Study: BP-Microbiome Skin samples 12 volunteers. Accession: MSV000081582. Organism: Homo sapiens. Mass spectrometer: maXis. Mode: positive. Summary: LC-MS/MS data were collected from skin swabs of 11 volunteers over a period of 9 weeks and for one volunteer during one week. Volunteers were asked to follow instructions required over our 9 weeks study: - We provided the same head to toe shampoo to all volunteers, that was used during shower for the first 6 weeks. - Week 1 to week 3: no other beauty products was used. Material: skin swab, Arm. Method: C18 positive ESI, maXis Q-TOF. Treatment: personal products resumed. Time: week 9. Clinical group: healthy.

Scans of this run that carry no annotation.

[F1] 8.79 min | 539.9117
**++++ (> 50 %)** 115.1114, 117.0900, 173.1528, 175.1313, 185.1354
**+++ (20–50 %)** 81.0299, 99.0807, 101.0937, 110.1503, 115.0802, 116.1153, 118.1003, 135.0413, 174.1579, 203.1637, 204.1509, 206.1698, 212.7871, 231.1929, 233.1714, 233.2299, 249.2083, 258.8657, 269.7142, 269.7371, 306.1574, 347.2711, 524.4256

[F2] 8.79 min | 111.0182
**++++ (> 50 %)** 100.5106, 108.5177
**+++ (20–50 %)** 99.5046, 109.5136
**+ (≤ 5 %)** 96.1075

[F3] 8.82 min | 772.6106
**++++ (> 50 %)** 115.1058, 118.0960, 173.1509, 175.1350, 232.1899, 254.2932, 297.3383, 770.6171, 772.6166
**+++ (20–50 %)** 89.0594, 97.0981, 101.0934, 116.1104, 117.0979, 133.0888, 155.0643, 171.1118, 177.1159, 179.1190, 196.8830, 212.0368, 214.1539, 226.9610, 270.2271, 298.7419, 592.4211, 670.4459, 770.4869

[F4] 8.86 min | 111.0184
**++++ (> 50 %)** 100.0127, 106.0126, 107.0118

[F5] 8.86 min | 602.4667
**++++ (> 50 %)** 602.4633
**++ (5–20 %)** 91.0102, 96.0508, 117.0932, 121.1001, 133.0776, 157.0805, 182.8949, 222.1110, 242.8566, 249.1265, 250.2228, 269.1067, 269.2437, 275.1636, 283.2585, 284.8206, 291.1925, 306.8876, 387.0394, 435.3224, 477.0184, 537.4836, 599.4137, 599.4278, 599.4628, 599.5065, 600.9352

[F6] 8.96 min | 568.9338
**++++ (> 50 %)** 115.1115, 117.0901, 173.1539
**+++ (20–50 %)** 101.0965, 174.1518, 175.1335, 185.1319, 231.1993, 233.1739, 249.2097, 269.7143, 291.2124, 298.7340, 347.2785, 552.4929
**++ (5–20 %)** 81.0433, 118.0946, 176.1350, 191.1607, 214.1485, 232.1919, 261.2091, 280.2672, 301.7394, 311.2254, 371.2414, 463.3602, 553.5237

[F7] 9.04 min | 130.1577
**++++ (> 50 %)** 130.1579
**+++ (20–50 %)** 111.0175
**++ (5–20 %)** 94.9437, 97.0100, 101.0155, 120.0199, 121.8936
**+ (≤ 5 %)** 100.9595, 111.9119

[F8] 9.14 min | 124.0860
**++++ (> 50 %)** 124.0849
**+++ (20–50 %)** 93.2718
**+ (≤ 5 %)** 86.5640

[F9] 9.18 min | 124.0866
**++++ (> 50 %)** 124.0864
**++ (5–20 %)** 123.0774, 123.0972, 123.9634, 124.0298, 124.0453

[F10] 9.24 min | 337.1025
**++++ (> 50 %)** 337.0992
**+++ (20–50 %)** 107.9663, 120.9779, 128.1052, 153.0164, 181.1653, 202.8917, 203.0673, 239.0369, 313.1888, 319.2797
**+ (≤ 5 %)** 144.1843

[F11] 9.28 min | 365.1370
**++++ (> 50 %)** 365.1368
**+++ (20–50 %)** 90.9770, 163.0111, 163.0720, 184.8932, 200.9458, 226.9493, 252.8690, 319.2732
**++ (5–20 %)** 158.9653, 196.8693, 268.8828, 295.1078, 326.2229, 353.8048
**+ (≤ 5 %)** 326.9127, 351.2369

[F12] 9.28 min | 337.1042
**++++ (> 50 %)** 337.0995
**+++ (20–50 %)** 134.9976, 167.1436, 200.8669, 227.1950, 236.8877, 252.8754, 319.2767, 321.2726, 335.1591
**++ (5–20 %)** 240.0435, 300.3594, 303.9046, 333.4108
**+ (≤ 5 %)** 288.1115

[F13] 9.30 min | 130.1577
**++++ (> 50 %)** 130.1569
**+++ (20–50 %)** 112.0870, 120.0225
**++ (5–20 %)** 111.0224, 115.9593

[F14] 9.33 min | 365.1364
**++++ (> 50 %)** 365.1413
**+++ (20–50 %)** 226.9524
**++ (5–20 %)** 105.0288, 107.9583, 152.1009, 182.8903, 225.8875, 245.1400, 278.9502, 314.8169, 320.8880, 344.1755, 363.2148
**+ (≤ 5 %)** 329.2317

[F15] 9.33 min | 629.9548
**++++ (> 50 %)** 115.1101, 117.0908, 173.1509, 243.1815
**+++ (20–50 %)** 101.0916, 158.9679, 174.1504, 175.1289, 185.1293, 203.1584, 206.1730, 233.1749, 243.2109, 244.8786, 262.2291, 270.2353, 330.2363, 487.3278, 627.4880
**++ (5–20 %)** 118.0940, 150.0922, 214.1539, 232.2569, 251.1915, 261.2032, 356.7726, 416.7745, 465.3325

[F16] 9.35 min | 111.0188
**++++ (> 50 %)** 97.0107, 98.9598, 100.0107, 101.0052
**++ (5–20 %)** 107.8793

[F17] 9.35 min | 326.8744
**++++ (> 50 %)** 90.9760, 91.0121, 141.1660, 158.9580, 193.1431, 265.8879, 279.9016, 298.1985
**+++ (20–50 %)** 215.8891, 219.0934, 240.8717, 258.0023, 261.8942, 262.9076, 264.8937, 267.1406, 268.2660, 293.1736
**++ (5–20 %)** 158.9898, 240.0518, 266.2576, 285.2729

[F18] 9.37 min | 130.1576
**++++ (> 50 %)** 130.1569
**++ (5–20 %)** 110.9653, 111.0197, 116.9664, 120.0219
**+ (≤ 5 %)** 108.8810, 109.1259

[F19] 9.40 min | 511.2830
**++++ (> 50 %)** 142.9378
**++ (5–20 %)** 99.1127, 115.1103, 117.0874, 142.9628, 168.9167, 175.9515, 176.9893, 209.1122, 216.9225, 226.9436, 228.9214, 252.8819, 278.7844, 282.2304, 307.9766, 336.2266, 339.1930, 342.7868, 370.3420, 372.1575, 381.3485, 422.6965, 465.7560, 466.3825, 492.6601, 493.4111, 494.3913

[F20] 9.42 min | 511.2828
**++++ (> 50 %)** 142.9379
**+++ (20–50 %)** 82.9458, 86.0173, 122.9759, 150.0945, 162.9449, 166.9250, 185.8836, 206.8927, 208.9134, 228.8908, 268.8466, 286.8607, 289.1108, 304.9171, 333.9988, 367.1994, 371.1718, 381.3387, 383.3340, 412.2974, 418.7689, 424.7375, 439.7230, 452.2796, 465.3947, 469.4002, 508.4221

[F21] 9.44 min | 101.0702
**++++ (> 50 %)** 101.0712
**++ (5–20 %)** 101.1613

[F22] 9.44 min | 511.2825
**++++ (> 50 %)** 142.9382
**+++ (20–50 %)** 103.0758, 342.7930
**++ (5–20 %)** 85.1014, 95.0463, 140.0725, 143.1335, 160.9483, 168.9187, 175.9641, 184.8901, 216.9218, 233.1873, 268.8561, 290.9624, 321.8529, 342.9071, 382.3252, 464.2498, 465.7802, 466.9049, 469.3824, 470.3864, 483.4492, 491.1242, 492.3717, 508.4290, 508.9626

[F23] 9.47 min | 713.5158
**++++ (> 50 %)** 711.5823, 713.5177
**+++ (20–50 %)** 228.1938, 297.2357
**++ (5–20 %)** 140.0657, 164.9131, 166.1248, 184.8931, 188.8880, 227.2039, 270.1457, 297.2802, 304.8721, 326.7975, 350.8084, 362.9228, 386.9586, 403.2496, 442.8678, 510.8488, 544.7316, 627.4925, 632.2921, 648.2576, 658.6547, 710.5593, 711.7376, 711.8542

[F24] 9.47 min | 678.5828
**++++ (> 50 %)** 109.1034, 133.0857, 142.9381, 239.1418, 255.2289, 285.0322, 310.3075, 314.2772, 345.9034, 511.2812, 512.4587, 676.3944, 676.6081
**+++ (20–50 %)** 97.0688, 117.0893, 141.1642, 241.2067, 283.2194, 295.2614, 297.2460, 337.0942, 342.7616, 347.2209, 418.8180, 450.2613, 481.7512, 512.3417, 667.9882

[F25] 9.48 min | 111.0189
**++++ (> 50 %)** 97.0051, 99.0809, 100.0131, 106.0110
**+++ (20–50 %)** 99.9435, 107.8673

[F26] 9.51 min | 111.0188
**++++ (> 50 %)** 97.0080, 109.0172

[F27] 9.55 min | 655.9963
**++++ (> 50 %)** 115.1101, 117.0896, 173.1525, 231.1971
**+++ (20–50 %)** 81.0300, 185.1350, 214.1525, 231.2193, 233.1718, 243.1727, 269.2514, 269.7166, 307.2525, 330.2352, 346.1108, 463.3672
**++ (5–20 %)** 99.0760, 191.0967, 232.1812, 291.2153, 298.7317, 323.2426, 327.7617, 356.7742, 357.7756, 405.3125, 613.4649, 653.5085

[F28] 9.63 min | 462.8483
**++++ (> 50 %)** 158.9617, 226.9547
**+++ (20–50 %)** 83.0819, 90.9822, 150.0363, 181.9185, 189.0413, 200.9552, 210.0101, 215.1781, 243.8470, 268.9679, 282.8252, 289.8860, 292.0359, 293.2091, 294.9394, 307.9732, 326.8735, 327.3121, 357.7611, 388.1254, 393.2886, 419.7834, 434.4209, 439.8698, 448.3869, 460.3788

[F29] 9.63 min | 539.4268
**++++ (> 50 %)** 539.4272
**+++ (20–50 %)** 111.0810, 117.0895, 125.1417, 138.0942, 140.0729, 173.1439, 190.8990, 216.9293, 231.1889, 266.9860, 279.0999, 282.2805, 300.3046, 316.8202, 354.8492, 355.8498, 368.7790, 381.2050, 408.7659, 426.7524, 451.3637, 492.4660, 494.4046, 524.5044, 535.4006, 537.3955, 537.8689

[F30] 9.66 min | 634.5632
**++++ (> 50 %)** 227.2043, 255.2303
**+++ (20–50 %)** 127.1419, 213.1905, 226.9509, 228.2207, 241.2243, 284.8240, 617.5461, 631.2075
**++ (5–20 %)** 97.1001, 151.1924, 185.1174, 199.1321, 267.1707, 270.2207, 281.2521, 283.2607, 299.8597, 321.2259, 356.2954, 365.1377, 505.2744, 509.4432, 546.6725, 617.5031, 632.9404, 634.5626

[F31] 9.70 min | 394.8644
**++++ (> 50 %)** 158.9668, 226.9515
**+++ (20–50 %)** 90.9783, 120.9911, 159.9719, 174.1049, 182.8981, 184.8903, 206.9099, 226.9761, 250.1450, 254.8294, 310.9065, 314.9541, 324.2581, 333.1964, 336.2770, 347.2245, 349.1682, 377.3267, 379.3203, 393.2288, 393.3470
**++ (5–20 %)** 95.8855, 218.0155, 288.2699, 322.2565, 339.7345

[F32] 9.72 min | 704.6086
**++++ (> 50 %)** 281.2475, 704.5980
**+++ (20–50 %)** 253.2036, 253.2736, 282.2518, 283.2598, 307.2743
**++ (5–20 %)** 133.1147, 213.1786, 219.2154, 219.2442, 243.1734, 271.1234, 309.2873, 325.2647, 344.8651, 371.0724, 470.8141, 471.3448, 486.5801, 495.5447, 534.6408, 536.6974, 669.9739, 689.6736, 690.6373, 701.2154, 702.6061

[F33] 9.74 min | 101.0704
**++++ (> 50 %)** 101.0694
**+++ (20–50 %)** 101.5078

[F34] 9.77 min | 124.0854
**++++ (> 50 %)** 124.0872
**++ (5–20 %)** 107.1111

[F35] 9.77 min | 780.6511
**++++ (> 50 %)** 227.2001, 255.2309
**+++ (20–50 %)** 118.0919, 173.1611, 178.1178, 211.2102, 214.1761, 226.9539, 228.2121, 241.2094, 256.2408, 268.2348, 269.2488, 270.2520, 279.2227, 282.2480, 309.2863, 328.9073, 337.0984, 354.8005, 395.3611, 478.8330, 519.4675, 621.4387, 699.0067, 700.8291, 775.5626, 778.6861

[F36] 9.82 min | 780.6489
**++++ (> 50 %)** 255.2360, 269.2406
**+++ (20–50 %)** 113.1352, 121.0743, 123.1172, 123.9236, 216.9234, 227.1987, 228.1999, 269.9498, 281.2379, 282.0731, 283.2262, 283.2618, 284.8142, 289.0165, 304.1854, 431.2730, 539.4600, 571.4137, 597.9214, 614.8044, 698.4792, 698.5619, 711.7803, 727.1635, 777.6650, 779.0256

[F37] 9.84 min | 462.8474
**++++ (> 50 %)** 158.9639, 226.9544
**+++ (20–50 %)** 90.9742, 132.9863, 169.0896, 177.1134, 183.0111, 183.2102, 191.0663, 200.9541, 216.9192, 224.8815, 226.9792, 265.1794, 301.2246, 326.8622, 361.1979, 376.1637, 421.3629, 437.7994, 444.2033, 447.3975
**++ (5–20 %)** 227.2338, 283.9491, 315.2859, 352.7173, 392.7638, 461.2956

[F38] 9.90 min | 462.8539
**++++ (> 50 %)** 226.9485
**+++ (20–50 %)** 90.9746, 107.9728, 120.9804, 159.9671, 183.2078, 203.0594, 256.9541, 258.9016, 260.9207, 283.1997, 284.8077, 295.0842, 329.0912, 352.8202, 382.8095, 460.2806
**++ (5–20 %)** 125.1350, 226.8238, 321.1375, 326.9238, 384.1526, 392.8826, 421.3610, 443.7097, 443.7892, 445.4198, 446.4231

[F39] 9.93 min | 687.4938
**++++ (> 50 %)** 115.1114, 173.1533, 243.1780
**+++ (20–50 %)** 103.8649, 117.0891, 174.1525, 214.1516, 216.9277, 226.9558, 233.1737, 255.1603, 270.2248, 272.1967, 291.2147, 305.2201, 307.2448, 319.2383, 328.2770, 330.2528, 366.9149, 371.2510, 454.3169, 469.3069, 509.4852, 532.1265, 685.1694, 685.5002
**++ (5–20 %)** 292.7466

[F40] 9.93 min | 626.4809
**++++ (> 50 %)** 216.9181, 226.9500, 488.7810, 623.5436
**+++ (20–50 %)** 90.9747, 103.0702, 147.1215, 158.9621, 211.2480, 217.0808, 217.9663, 238.2364, 246.9208, 270.2281, 282.2512, 292.8589, 296.3358, 315.0679, 332.1459, 379.0001, 380.2705, 433.2909, 451.2797, 485.3677, 489.7747, 623.3380, 623.8890, 626.4786

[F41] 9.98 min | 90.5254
**++++ (> 50 %)** 79.0166, 88.0218
**++ (5–20 %)** 78.9963, 87.0009

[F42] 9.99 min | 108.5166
**++++ (> 50 %)** 87.0036, 90.9499, 98.0101, 99.0135, 105.0185
**+++ (20–50 %)** 76.9321, 77.0019, 86.0043, 89.9506, 95.0193, 96.0098, 97.0072, 107.0074
**++ (5–20 %)** 87.9996, 88.0219, 99.9613, 100.9436

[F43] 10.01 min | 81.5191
**++++ (> 50 %)** 79.0141
